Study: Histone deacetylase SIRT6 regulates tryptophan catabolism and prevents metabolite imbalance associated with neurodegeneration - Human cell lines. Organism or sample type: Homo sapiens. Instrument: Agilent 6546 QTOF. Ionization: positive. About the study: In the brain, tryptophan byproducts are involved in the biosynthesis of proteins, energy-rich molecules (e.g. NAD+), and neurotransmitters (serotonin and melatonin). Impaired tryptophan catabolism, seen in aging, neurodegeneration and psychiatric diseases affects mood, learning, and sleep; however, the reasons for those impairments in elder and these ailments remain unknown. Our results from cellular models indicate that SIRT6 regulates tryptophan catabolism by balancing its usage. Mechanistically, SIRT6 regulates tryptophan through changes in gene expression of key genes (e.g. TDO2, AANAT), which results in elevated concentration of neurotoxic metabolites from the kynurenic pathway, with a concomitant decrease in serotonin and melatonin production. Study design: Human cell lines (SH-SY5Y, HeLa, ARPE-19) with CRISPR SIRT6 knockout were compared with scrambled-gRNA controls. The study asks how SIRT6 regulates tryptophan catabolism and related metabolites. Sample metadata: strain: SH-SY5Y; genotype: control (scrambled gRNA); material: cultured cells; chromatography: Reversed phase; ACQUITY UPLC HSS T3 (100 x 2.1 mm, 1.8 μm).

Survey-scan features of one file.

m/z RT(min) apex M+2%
261.109 11.06 3.0e4 -
414.331 11.10 4.4e4 -
916.397 11.10 2.5e4 -
884.738 11.10 1.5e4 -
360.310 11.10 1.5e4 -
952.464 11.12 1.6e4 -
200.237 11.12 1.3e4 -
230.211 11.17 6.5e4 -
167.143 11.17 4.6e4 -
202.180 11.17 3.1e4 -
223.109 11.17 1.8e4 -
335.105 11.19 8.3e4 -
941.473 11.19 3.5e4 -
388.304 11.19 2.0e4 -
233.151 11.19 1.6e4 -
172.169 11.21 2.5e4 -
205.143 11.23 9.2e4 -
260.167 11.23 7.9e4 -
222.169 11.23 4.2e4 -
250.201 11.23 2.4e4 -
87.044 11.23 2.3e4 -
926.076 11.23 1.5e4 -
885.073 11.27 1.9e4 -
250.177 11.29 1.0e5 -
228.195 11.29 8.1e4 -
223.096 11.29 6.6e4 -
344.279 11.29 6.2e4 -
273.253 11.29 2.8e4 -
149.023 11.29 2.2e4 -
214.252 11.29 2.1e4 -
242.284 11.31 3.7e4 -
339.177 11.31 3.2e4 -
199.180 11.31 2.4e4 -
942.476 11.33 2.2e4 -
967.481 11.33 1.9e4 -
239.127 11.33 1.8e4 -
758.684 11.33 1.6e4 -
228.268 11.37 1.1e5 -
211.130 11.37 1.5e4 -
966.979 11.40 1.9e4 -
